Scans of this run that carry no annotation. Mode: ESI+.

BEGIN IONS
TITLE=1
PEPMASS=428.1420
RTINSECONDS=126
84.052 7
86.067 18
110.037 5
129.064 7
130.012 10
141.100 6
147.036 13
155.074 9
157.089 4
169.086 13
170.090 4
183.066 6
183.097 6
197.075 36
203.048 7
211.088 4
217.058 4
232.068 8
244.065 100
245.069 14
268.130 7
296.120 8
315.088 8
330.118 9
428.141 13
END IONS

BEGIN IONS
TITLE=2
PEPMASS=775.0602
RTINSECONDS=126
102.023 8
104.020 12
153.022 15
171.029 8
188.024 9
210.035 8
217.060 9
229.057 8
233.034 21
236.039 10
238.019 9
254.047 24
256.027 14
261.017 9
264.030 14
282.034 15
330.031 16
431.053 15
529.005 8
560.059 9
576.155 24
576.658 14
640.011 8
658.017 27
677.109 33
678.112 17
772.193 9
775.060 100
END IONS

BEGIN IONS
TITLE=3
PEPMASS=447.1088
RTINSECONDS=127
84.015 4
86.066 32
102.021 5
104.019 28
110.035 4
130.010 4
147.033 7
181.046 6
183.097 16
184.101 3
201.049 22
211.087 18
219.074 15
229.038 35
247.045 7
258.039 3
316.102 70
317.105 7
342.093 43
343.096 8
366.106 5
378.102 4
396.107 4
447.109 100
END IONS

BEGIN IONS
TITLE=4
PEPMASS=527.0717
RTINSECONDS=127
84.015 13
86.068 17
102.021 12
129.063 7
136.037 9
153.022 7
155.071 12
173.078 7
181.011 7
183.061 31
201.067 100
202.071 9
203.046 34
229.056 38
263.066 10
266.079 17
298.058 16
299.020 30
312.073 24
314.088 13
330.079 18
396.014 18
411.118 11
428.033 22
429.121 83
430.126 15
509.064 8
527.072 48
END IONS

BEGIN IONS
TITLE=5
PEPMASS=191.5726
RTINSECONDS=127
83.031 4
86.066 90
94.023 5
110.035 100
138.027 7
156.026 5
166.014 9
END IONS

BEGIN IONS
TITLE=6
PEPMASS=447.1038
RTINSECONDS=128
86.065 57
104.018 20
110.035 16
183.095 20
194.063 11
201.050 14
211.084 15
212.065 18
219.070 12
229.035 26
230.074 49
247.040 13
253.047 22
261.051 16
288.109 9
298.092 10
315.068 10
316.099 48
342.090 38
366.102 100
367.105 11
378.096 66
378.428 9
379.098 10
396.104 73
414.110 21
432.114 30
447.103 83
END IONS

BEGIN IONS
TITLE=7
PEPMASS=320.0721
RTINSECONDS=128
84.050 9
86.064 8
110.033 5
116.033 5
120.043 19
127.046 100
128.050 14
129.059 8
136.033 5
155.035 86
156.034 9
166.037 8
173.039 4
263.065 39
264.066 11
303.042 5
320.072 34
END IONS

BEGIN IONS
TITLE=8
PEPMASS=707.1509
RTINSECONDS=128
101.037 5
110.034 14
138.023 7
147.031 6
155.045 8
166.012 23
183.033 9
244.060 19
249.028 4
266.048 11
276.030 7
294.038 21
305.051 4
306.033 4
314.087 5
323.055 6
333.039 10
334.024 5
351.044 33
352.045 6
418.106 4
436.112 7
464.097 39
465.099 10
576.145 9
576.641 5
689.153 6
707.152 100
END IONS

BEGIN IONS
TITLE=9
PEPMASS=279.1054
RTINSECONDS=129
84.012 8
84.049 38
86.065 17
116.032 100
117.036 9
129.060 61
183.092 5
208.096 7
212.075 5
230.081 28
231.083 5
256.089 7
270.105 6
END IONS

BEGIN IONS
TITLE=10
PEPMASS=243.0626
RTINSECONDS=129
84.013 65
86.064 72
120.042 10
129.023 18
130.008 9
132.060 50
133.062 4
147.066 9
197.069 100
198.070 13
217.068 7
225.052 8
243.062 29
END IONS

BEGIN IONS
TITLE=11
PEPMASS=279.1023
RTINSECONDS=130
84.012 6
84.049 30
86.063 20
116.031 100
117.034 5
120.039 12
129.058 53
130.061 4
208.093 4
210.095 7
212.072 6
213.093 5
230.078 27
231.082 4
232.048 4
256.087 8
END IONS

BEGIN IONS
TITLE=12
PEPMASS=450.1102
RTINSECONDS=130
84.012 8
86.064 15
110.033 6
164.053 9
171.059 5
194.058 5
205.069 4
207.048 8
212.063 8
215.073 19
221.059 4
230.067 35
248.072 4
253.042 19
261.045 7
269.068 6
283.046 10
288.104 17
366.093 100
367.098 18
378.090 47
379.089 8
380.076 5
396.094 61
397.099 9
414.098 18
432.107 24
450.109 11
END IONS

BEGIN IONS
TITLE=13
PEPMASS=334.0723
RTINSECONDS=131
120.038 8
141.054 35
166.032 6
169.042 35
263.056 100
264.059 16
334.073 27
END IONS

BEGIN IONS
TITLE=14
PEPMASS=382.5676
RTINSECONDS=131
84.011 28
84.047 16
86.062 19
101.033 25
102.017 22
110.031 87
147.063 13
155.040 38
167.026 46
181.038 11
183.088 11
185.031 21
195.014 31
195.996 29
217.056 27
235.046 11
237.050 12
244.088 100
258.992 32
259.054 17
264.051 11
266.042 41
277.001 16
296.069 18
314.072 12
315.054 37
342.074 12
363.065 69
END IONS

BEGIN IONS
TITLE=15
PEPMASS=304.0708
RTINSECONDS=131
98.024 5
115.013 10
117.015 7
130.019 25
132.035 42
133.038 5
142.016 6
144.032 26
159.039 100
160.041 8
170.004 12
259.064 4
287.049 50
288.053 11
304.067 5
END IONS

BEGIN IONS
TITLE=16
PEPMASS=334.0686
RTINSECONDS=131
120.037 5
141.053 31
166.029 6
169.039 36
263.054 100
264.056 14
334.068 28
END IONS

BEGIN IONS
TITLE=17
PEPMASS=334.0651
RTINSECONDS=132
86.061 7
120.036 8
141.051 32
166.028 6
169.037 33
187.080 4
219.060 7
263.051 100
264.054 14
334.065 26
END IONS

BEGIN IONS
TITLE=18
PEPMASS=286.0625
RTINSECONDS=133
84.009 33
84.046 5
86.060 53
87.019 22
88.003 22
98.968 6
102.015 19
106.007 9
115.041 4
116.027 6
120.036 20
126.008 5
129.018 14
129.054 7
133.011 28
170.058 9
195.046 5
197.061 33
213.014 67
214.018 12
215.066 100
216.072 10
217.062 7
225.044 13
230.036 25
243.051 92
244.054 19
245.050 5
END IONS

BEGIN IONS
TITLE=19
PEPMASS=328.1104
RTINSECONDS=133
86.060 8
169.072 10
197.058 15
215.063 22
229.074 100
230.078 13
328.110 26
END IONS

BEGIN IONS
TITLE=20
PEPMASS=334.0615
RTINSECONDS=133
86.060 99
87.062 5
118.040 14
120.034 6
141.049 18
142.070 11
169.036 17
173.066 11
187.077 65
188.080 7
197.058 6
201.052 7
215.064 71
216.066 11
219.057 100
220.060 12
263.048 56
264.051 8
314.100 6
332.105 7
334.061 15
END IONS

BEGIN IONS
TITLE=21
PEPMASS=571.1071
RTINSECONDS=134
86.059 5
110.026 6
120.033 8
155.033 4
215.061 18
217.049 7
230.031 100
231.033 12
235.033 4
243.046 13
245.040 10
266.030 4
314.059 10
329.065 8
331.045 11
342.081 6
428.064 10
571.108 6
END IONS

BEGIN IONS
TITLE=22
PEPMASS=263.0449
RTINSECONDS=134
103.010 5
116.024 73
120.033 100
121.036 5
135.039 5
263.045 25
END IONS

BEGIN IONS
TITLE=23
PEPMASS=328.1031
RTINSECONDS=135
169.068 8
197.054 13
229.069 100
230.072 11
328.103 23
END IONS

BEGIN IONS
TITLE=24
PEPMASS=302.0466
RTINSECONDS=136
84.006 64
86.057 16
91.013 6
98.017 8
101.026 7
102.010 7
115.038 16
116.020 6
118.999 13
126.000 5
129.049 6
129.996 77
136.019 76
137.022 14
147.017 36
166.036 4
169.066 41
197.052 100
198.056 10
215.047 11
227.016 44
228.018 10
233.039 34
234.042 5
244.035 69
245.038 10
261.022 33
END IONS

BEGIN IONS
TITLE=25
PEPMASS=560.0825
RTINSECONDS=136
86.057 8
140.013 6
203.024 20
217.035 100
218.037 9
231.009 26
330.078 9
344.052 10
END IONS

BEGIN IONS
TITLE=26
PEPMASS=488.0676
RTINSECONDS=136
84.005 7
86.056 7
98.017 5
110.023 7
120.030 60
121.031 5
126.001 6
129.048 5
129.996 10
147.017 25
187.035 5
198.038 5
216.040 23
217.049 59
218.052 7
227.016 7
229.068 5
244.036 100
245.035 97
246.040 13
263.039 6
341.053 88
342.054 22
406.081 13
454.085 33
455.092 8
472.088 9
488.067 95
END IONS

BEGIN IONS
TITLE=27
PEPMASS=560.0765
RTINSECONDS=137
86.056 6
203.022 12
217.033 100
218.035 10
231.007 26
330.074 8
344.049 10
END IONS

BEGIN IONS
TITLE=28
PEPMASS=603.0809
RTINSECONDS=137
129.995 9
136.018 13
147.015 18
169.065 10
197.049 11
227.013 5
233.037 7
244.033 71
245.034 8
261.019 3
360.052 5
407.035 11
504.048 5
603.081 100
END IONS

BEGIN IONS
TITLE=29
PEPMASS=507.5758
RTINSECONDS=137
84.005 10
86.056 11
104.007 14
110.023 20
116.021 10
120.029 7
132.046 8
155.029 10
191.005 13
208.025 7
217.033 53
233.003 28
247.033 21
260.989 30
263.036 11
266.023 11
314.049 100
315.053 13
337.063 12
342.056 8
345.035 8
346.021 8
351.056 19
363.038 15
375.970 17
376.028 7
474.028 14
476.078 14
END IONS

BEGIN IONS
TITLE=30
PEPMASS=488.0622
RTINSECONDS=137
84.004 8
86.056 16
110.024 5
120.029 39
126.001 7
129.995 7
132.045 7
147.015 23
197.048 7
198.033 12
216.037 31
217.048 56
218.050 6
227.013 5
229.064 10
234.043 5
243.039 26
244.033 86
245.032 100
246.034 11
263.037 5
341.050 77
342.052 16
406.076 18
454.080 48
455.081 10
472.083 15
488.063 91
END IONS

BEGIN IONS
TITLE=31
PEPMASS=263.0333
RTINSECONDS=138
103.007 5
116.019 72
120.028 100
121.031 8
263.033 24
END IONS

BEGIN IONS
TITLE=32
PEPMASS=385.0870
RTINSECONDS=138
86.054 28
110.021 13
116.018 5
127.030 48
155.015 100
156.017 5
171.040 4
183.071 5
211.056 4
215.049 63
216.051 7
217.029 6
231.074 5
240.071 33
241.073 4
266.016 5
268.055 39
269.058 6
272.047 24
315.023 9
328.090 7
339.100 5
363.029 11
385.087 19
END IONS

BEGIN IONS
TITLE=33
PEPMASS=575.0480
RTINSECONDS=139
84.003 4
86.054 5
98.014 4
110.020 7
120.026 31
155.025 4
198.038 5
215.049 8
216.007 9
216.993 8
217.042 25
226.024 12
231.002 12
234.013 6
235.019 4
245.027 31
246.030 6
266.016 5
314.008 5
314.042 15
331.026 37
332.025 6
342.042 4
428.039 42
429.040 7
470.046 7
573.080 7
575.047 100
END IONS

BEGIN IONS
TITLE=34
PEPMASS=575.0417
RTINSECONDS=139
86.052 3
98.011 5
110.018 5
120.025 29
125.997 3
155.017 3
198.039 5
215.047 4
216.006 9
216.989 7
217.039 22
218.042 4
226.022 15
230.999 8
234.010 7
244.028 4
245.025 34
246.026 4
314.002 4
314.040 8
331.022 35
332.024 6
342.039 4
428.035 42
429.037 7
470.044 7
573.074 13
575.041 100
END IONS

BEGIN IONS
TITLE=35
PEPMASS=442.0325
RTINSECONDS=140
84.001 90
84.038 25
86.053 88
101.022 21
102.006 51
110.019 94
116.017 82
120.009 14
129.044 48
129.991 14
140.007 31
156.007 15
167.992 16
171.003 13
180.982 25
185.012 28
198.985 20
203.015 100
211.054 12
216.989 37
226.024 15
226.969 12
230.999 32
235.018 27
244.973 49
253.023 21
327.026 14
330.063 17
END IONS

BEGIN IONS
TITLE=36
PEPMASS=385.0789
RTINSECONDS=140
86.052 10
127.027 18
155.010 19
215.045 100
216.047 10
268.050 9
272.042 32
385.079 11
END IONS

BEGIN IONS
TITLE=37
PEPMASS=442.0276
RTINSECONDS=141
84.001 78
84.037 15
86.052 59
101.021 17
102.005 44
110.018 100
116.015 69
129.042 33
140.005 29
156.006 11
159.005 8
167.989 11
176.040 16
180.980 23
185.010 23
198.983 17
203.013 85
204.014 9
216.987 34
226.020 10
226.966 12
230.996 24
235.017 16
244.971 39
253.019 23
373.959 11
415.685 10
442.026 9
END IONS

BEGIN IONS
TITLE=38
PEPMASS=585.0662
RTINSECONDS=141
84.000 3
86.051 9
101.020 6
115.030 7
131.055 6
147.991 6
169.056 6
196.055 3
197.039 11
198.034 8
199.018 7
214.059 4
226.017 17
227.001 7
229.016 5
242.041 10
325.043 8
339.053 3
344.030 66
345.032 12
371.028 5
389.032 3
438.078 9
486.041 15
487.044 3
585.066 100
END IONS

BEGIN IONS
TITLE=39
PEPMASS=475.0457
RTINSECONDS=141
98.010 4
110.016 3
116.014 22
118.991 2
125.993 3
136.011 52
137.014 4
169.056 24
197.039 57
198.041 5
223.056 2
233.024 28
234.026 4
251.037 3
261.007 28
262.011 4
279.010 37
280.014 5
360.033 44
361.034 8
376.020 41
377.022 7
378.030 3
475.046 100
END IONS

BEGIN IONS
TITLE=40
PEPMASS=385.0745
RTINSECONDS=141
86.051 23
127.025 38
155.009 53
171.032 6
215.043 100
216.045 12
226.053 6
240.063 7
254.034 9
268.046 14
272.040 36
339.087 4
385.073 12
END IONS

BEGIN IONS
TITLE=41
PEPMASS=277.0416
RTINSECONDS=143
83.998 51
86.050 77
87.053 9
98.008 8
101.016 7
102.001 9
115.026 10
125.992 8
129.985 58
130.985 5
147.005 16
165.060 5
169.052 15
181.012 4
183.062 35
190.045 5
197.034 25
198.040 4
211.044 100
212.046 18
226.995 41
227.997 7
244.014 67
245.017 6
264.081 6
END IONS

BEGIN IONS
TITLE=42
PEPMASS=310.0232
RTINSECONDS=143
84.034 20
101.054 5
103.998 87
105.000 5
116.012 13
120.020 14
129.036 14
130.021 6
147.042 14
151.013 5
217.032 15
226.048 10
238.015 6
244.051 100
245.014 13
245.036 12
310.023 5
END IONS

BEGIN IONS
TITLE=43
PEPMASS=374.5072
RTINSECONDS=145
83.996 11
84.032 10
86.048 8
101.999 12
103.997 11
120.017 11
121.995 7
129.034 8
130.019 10
139.999 5
147.037 17
166.997 87
168.000 6
185.000 35
214.979 14
217.026 21
226.043 9
232.981 42
242.965 9
244.046 100
245.011 11
245.028 13
339.970 5
END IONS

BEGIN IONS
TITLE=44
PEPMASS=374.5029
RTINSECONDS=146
83.995 9
84.031 12
86.046 12
101.998 8
103.996 8
120.015 9
121.996 6
129.033 9
130.016 6
139.997 6
147.035 17
166.995 61
167.997 8
184.998 33
214.977 11
217.024 16
226.042 8
232.978 35
242.031 5
242.959 5
244.043 100
245.024 10
245.042 11
260.959 4
END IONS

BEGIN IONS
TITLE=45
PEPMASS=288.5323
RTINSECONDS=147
86.045 26
110.009 100
111.012 6
116.006 66
161.025 4
178.041 26
223.041 41
224.043 5
251.021 40
252.024 6
END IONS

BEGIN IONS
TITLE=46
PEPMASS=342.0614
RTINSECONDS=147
86.045 15
183.052 9
211.033 11
229.034 100
230.036 11
342.061 23
END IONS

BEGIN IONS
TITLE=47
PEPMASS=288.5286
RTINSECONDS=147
83.010 4
86.045 25
110.008 100
111.010 7
116.005 76
137.991 4
161.022 4
178.038 25
223.038 39
224.041 4
251.019 43
252.020 7
END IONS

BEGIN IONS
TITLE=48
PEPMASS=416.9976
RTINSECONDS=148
116.005 21
120.013 26
127.016 56
154.997 100
156.000 7
263.002 13
274.012 22
301.993 65
302.996 9
416.997 16
END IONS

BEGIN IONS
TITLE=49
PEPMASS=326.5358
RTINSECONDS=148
83.993 5
86.045 34
129.978 11
146.996 20
169.043 21
185.066 42
186.068 4
197.024 14
213.047 20
226.983 16
244.001 100
245.004 9
310.051 13
END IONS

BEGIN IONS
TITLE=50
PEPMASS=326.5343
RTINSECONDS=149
83.994 5
86.044 37
128.035 14
129.976 11
146.995 21
169.041 20
185.065 39
186.070 4
197.024 15
211.033 5
213.047 15
226.982 13
244.001 100
245.004 9
310.050 19
END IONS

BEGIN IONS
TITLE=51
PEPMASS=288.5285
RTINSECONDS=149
86.044 28
110.008 100
111.010 5
116.005 92
117.008 5
161.022 5
178.038 20
223.038 45
224.040 6
251.019 58
252.021 8
END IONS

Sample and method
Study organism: Homo sapiens
Instrument: maXis
Setting: aerobic
Material: culture supernatant
Method: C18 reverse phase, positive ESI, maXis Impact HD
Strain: Rothia aeria F0474
Extract: SPE, 100% methanol elution
Medium: tryptic soy broth
Study: HMP cultures full set
Accession: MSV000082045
